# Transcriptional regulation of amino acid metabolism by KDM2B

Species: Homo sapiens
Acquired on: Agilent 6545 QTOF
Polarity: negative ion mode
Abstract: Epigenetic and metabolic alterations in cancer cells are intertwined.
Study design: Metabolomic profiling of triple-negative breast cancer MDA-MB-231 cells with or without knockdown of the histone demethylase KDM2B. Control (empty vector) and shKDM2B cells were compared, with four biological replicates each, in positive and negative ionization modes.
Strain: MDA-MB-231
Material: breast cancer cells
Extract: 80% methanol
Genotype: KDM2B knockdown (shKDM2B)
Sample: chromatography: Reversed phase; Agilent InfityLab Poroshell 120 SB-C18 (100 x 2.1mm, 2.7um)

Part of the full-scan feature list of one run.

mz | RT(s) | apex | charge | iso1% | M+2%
283.042 | 132 | 4.4e4 | - | - | -
281.855 | 132 | 3.7e4 | - | - | -
342.120 | 132 | 2.8e5 | 1 | 17 | -
288.120 | 132 | 6.1e4 | - | - | -
272.872 | 132 | 4.9e4 | - | - | -
310.846 | 132 | 4.9e4 | - | - | -
258.146 | 132 | 4.0e4 | - | - | -
215.994 | 132 | 3.5e4 | - | - | -
245.114 | 133 | 1.6e5 | 1 | 9 | -
173.005 | 133 | 9.7e4 | - | - | -
261.028 | 133 | 6.8e4 | - | - | -
308.849 | 133 | 4.7e4 | - | - | -
163.005 | 134 | 4.7e4 | - | - | -
198.808 | 134 | 3.6e4 | - | - | -
201.801 | 134 | 1.5e5 | - | - | -
325.065 | 134 | 4.4e4 | - | - | -
166.014 | 134 | 4.1e4 | - | - | -
215.886 | 134 | 3.4e4 | - | - | -
190.928 | 135 | 2.8e5 | - | - | -
116.034 | 135 | 9.1e4 | - | - | -
193.815 | 135 | 8.3e4 | - | - | -
221.851 | 135 | 5.9e4 | - | - | -
167.045 | 135 | 5.0e4 | - | - | -
219.031 | 135 | 3.8e4 | - | - | -
136.908 | 135 | 3.8e4 | - | - | -
94.924 | 135 | 1.8e5 | - | - | -
207.836 | 135 | 1.3e5 | - | - | -
178.016 | 135 | 1.1e5 | - | - | -
180.899 | 135 | 8.7e4 | - | - | -
213.889 | 135 | 5.8e4 | - | - | -
206.047 | 135 | 5.4e4 | - | - | -
209.833 | 135 | 3.9e4 | - | - | -
205.839 | 136 | 1.2e5 | - | - | -
223.848 | 136 | 6.3e4 | - | - | -
231.134 | 136 | 5.0e4 | 1 | 12 | -
139.006 | 137 | 5.7e4 | - | - | -
235.925 | 137 | 8.7e4 | - | - | -
189.021 | 138 | 1.6e5 | - | - | -
237.042 | 138 | 3.4e4 | - | - | -
342.075 | 138 | 2.9e5 | 1 | 13 | 4
378.051 | 138 | 5.6e4 | - | - | -
217.119 | 139 | 6.1e4 | - | - | -
418.070 | 139 | 6.0e4 | 1 | 13 | -
795.180 | 139 | 5.5e4 | 1 | 34 | 14
356.068 | 139 | 3.5e4 | 1 | 13 | -
386.096 | 139 | 1.7e5 | 2 | 38 | -
229.082 | 139 | 7.2e4 | 1 | 10 | -
228.064 | 139 | 3.8e4 | - | - | -
276.017 | 141 | 2.5e5 | 1 | 9 | 4
257.078 | 141 | 2.4e5 | - | - | -
190.997 | 141 | 2.0e5 | - | - | -
161.025 | 141 | 1.6e5 | - | - | -
190.001 | 141 | 1.6e5 | - | - | -
513.096 | 141 | 1.4e5 | 1 | 25 | 10
258.146 | 141 | 9.8e4 | 1 | 14 | -
162.985 | 141 | 8.1e4 | - | - | -
361.107 | 141 | 7.4e4 | - | - | -
218.030 | 141 | 6.5e4 | - | - | -
260.045 | 141 | 6.0e4 | - | - | -
284.025 | 141 | 6.0e4 | - | - | -
120.014 | 141 | 5.5e4 | - | - | -
166.026 | 141 | 5.4e4 | - | - | -
219.027 | 141 | 5.3e4 | - | - | -
180.972 | 141 | 5.1e4 | - | - | -
123.007 | 141 | 5.0e4 | - | - | -
234.078 | 141 | 4.2e4 | - | - | -
406.105 | 141 | 3.9e4 | - | - | -
198.074 | 141 | 2.1e5 | 1 | 5 | -
265.989 | 141 | 9.4e4 | - | - | -
205.052 | 141 | 7.5e4 | - | - | -
290.929 | 141 | 5.9e4 | - | - | -
292.926 | 141 | 5.6e4 | - | - | -
203.034 | 141 | 4.6e4 | - | - | -
161.989 | 141 | 4.4e4 | - | - | -
160.029 | 141 | 4.0e4 | - | - | -
231.098 | 142 | 1.0e5 | - | - | -
170.832 | 142 | 3.5e4 | - | - | -
245.114 | 142 | 2.3e5 | 1 | 11 | -
147.010 | 143 | 1.2e5 | - | - | -
190.017 | 144 | 2.6e5 | - | - | -
309.109 | 144 | 1.4e5 | 1 | 17 | -
235.072 | 144 | 8.4e4 | - | - | -
419.092 | 145 | 2.9e5 | 1 | 17 | 35
441.073 | 145 | 6.9e4 | - | - | -
481.092 | 145 | 5.1e4 | - | - | -
451.102 | 146 | 9.7e4 | 1 | 19 | -
188.024 | 146 | 4.0e4 | - | - | -
197.066 | 146 | 3.8e4 | - | - | -
219.031 | 146 | 3.6e4 | - | - | -
521.984 | 146 | 1.7e5 | - | - | -
344.040 | 146 | 4.1e4 | - | - | -
190.928 | 147 | 2.8e5 | - | - | -
180.899 | 147 | 8.6e4 | - | - | -
223.849 | 147 | 3.6e4 | - | - | -
213.889 | 147 | 3.5e4 | - | - | -
136.908 | 147 | 3.4e4 | - | - | -
201.801 | 147 | 1.2e5 | - | - | -
207.836 | 147 | 9.0e4 | - | - | -
235.925 | 147 | 8.8e4 | - | - | -
205.839 | 147 | 8.4e4 | - | - | -
193.815 | 147 | 6.5e4 | - | - | -
236.079 | 147 | 4.9e4 | - | - | -
221.851 | 147 | 4.2e4 | - | - | -
262.129 | 148 | 5.7e4 | - | - | -
161.044 | 148 | 1.4e5 | - | - | -
292.043 | 150 | 4.7e4 | - | - | -
176.036 | 150 | 2.7e5 | - | - | -
231.134 | 150 | 2.7e5 | 1 | 12 | -
190.997 | 150 | 2.5e5 | - | - | -
198.074 | 150 | 2.0e5 | - | - | -
265.989 | 150 | 9.4e4 | - | - | -
219.027 | 150 | 8.7e4 | - | - | -
284.025 | 150 | 7.4e4 | - | - | -
173.044 | 150 | 6.6e4 | - | - | -
172.061 | 150 | 5.9e4 | - | - | -
217.034 | 150 | 5.4e4 | - | - | -
188.045 | 150 | 5.2e4 | - | - | -
406.105 | 150 | 5.0e4 | 1 | 19 | -
290.929 | 150 | 4.6e4 | 1 | 8 | 90
295.042 | 150 | 4.6e4 | - | - | -
180.972 | 150 | 4.5e4 | - | - | -
203.034 | 150 | 4.3e4 | - | - | -
234.078 | 150 | 4.2e4 | - | - | -
276.017 | 151 | 2.7e5 | 1 | 11 | -
190.001 | 151 | 1.9e5 | - | - | -
200.056 | 151 | 1.2e5 | - | - | -
162.076 | 151 | 1.2e5 | - | - | -
144.034 | 151 | 1.1e5 | - | - | -
207.031 | 151 | 1.1e5 | - | - | -
361.107 | 151 | 9.0e4 | - | - | -
260.045 | 151 | 7.0e4 | - | - | -
120.014 | 151 | 4.0e4 | - | - | -
262.038 | 151 | 3.7e4 | - | - | -
283.164 | 151 | 3.6e4 | 1 | 11 | -
161.025 | 152 | 1.7e5 | - | - | -
147.010 | 152 | 1.5e5 | - | - | -
174.045 | 152 | 9.3e4 | - | - | -
162.985 | 152 | 8.5e4 | - | - | -
199.072 | 152 | 7.3e4 | - | - | -
193.015 | 152 | 5.6e4 | - | - | -
433.195 | 152 | 3.4e4 | 1 | 17 | -
251.104 | 153 | 4.1e4 | - | - | -
453.076 | 153 | 8.7e4 | 1 | 17 | -
263.071 | 153 | 4.1e4 | - | - | -
249.091 | 153 | 3.5e4 | - | - | -
196.072 | 154 | 1.9e5 | - | - | -
360.142 | 154 | 5.6e4 | - | - | -
188.024 | 156 | 3.6e4 | - | - | -
305.045 | 156 | 1.3e5 | - | - | -
219.031 | 157 | 3.8e4 | - | - | -
237.088 | 157 | 3.3e4 | - | - | -
179.000 | 158 | 1.4e5 | - | - | -
252.087 | 158 | 6.5e4 | - | - | -
163.005 | 158 | 5.8e4 | - | - | -
133.049 | 158 | 2.3e5 | - | - | -
190.001 | 158 | 7.6e4 | - | - | -
164.926 | 159 | 8.0e4 | - | - | -
332.147 | 160 | 3.9e4 | 1 | 16 | -
277.086 | 160 | 2.0e5 | 1 | 9 | 5
198.808 | 160 | 4.5e4 | - | - | -
364.119 | 161 | 9.7e4 | 1 | 17 | -
273.073 | 162 | 8.0e4 | 1 | 11 | -
227.067 | 162 | 3.7e4 | - | - | -
213.889 | 162 | 4.1e4 | - | - | -
337.044 | 163 | 1.3e5 | - | - | -
193.815 | 163 | 9.3e4 | - | - | -
286.051 | 164 | 2.0e5 | 1 | 13 | -
317.099 | 164 | 4.1e4 | 1 | 13 | -
400.079 | 165 | 1.2e5 | 1 | 18 | -
482.146 | 165 | 4.3e4 | 1 | 25 | -
201.801 | 166 | 1.9e5 | - | - | -
259.130 | 166 | 1.7e5 | 1 | 12 | -
415.231 | 166 | 5.0e4 | 1 | 15 | -
479.091 | 166 | 1.2e5 | 1 | 16 | 8
235.072 | 168 | 7.3e4 | - | - | -
253.861 | 169 | 3.7e4 | - | - | -
295.871 | 169 | 5.8e4 | - | - | -
359.157 | 169 | 3.6e4 | - | - | -
259.894 | 169 | 1.3e5 | 1 | 26 | 82
281.950 | 169 | 1.1e5 | - | - | -
102.018 | 169 | 8.7e4 | - | - | -
297.867 | 169 | 6.3e4 | 1 | 20 | 37
251.863 | 169 | 5.1e4 | - | - | -
327.974 | 169 | 3.4e4 | - | - | -
271.921 | 170 | 5.1e4 | - | - | -
201.124 | 171 | 1.4e5 | - | - | -
328.117 | 172 | 6.7e4 | - | - | -
219.077 | 172 | 1.8e5 | 1 | 13 | -
202.108 | 172 | 6.5e4 | - | - | -
221.851 | 173 | 1.8e5 | - | - | -
322.054 | 173 | 1.2e5 | 1 | 11 | 10
144.065 | 174 | 2.2e5 | - | - | -
324.861 | 175 | 4.6e4 | - | - | -
286.888 | 175 | 9.3e4 | - | - | -
157.862 | 175 | 6.9e4 | - | - | -
288.885 | 175 | 6.5e4 | - | - | -
322.864 | 175 | 4.8e4 | - | - | -
247.039 | 176 | 6.8e4 | - | - | -
163.004 | 176 | 5.7e4 | - | - | -
335.061 | 177 | 2.4e5 | 1 | 12 | -
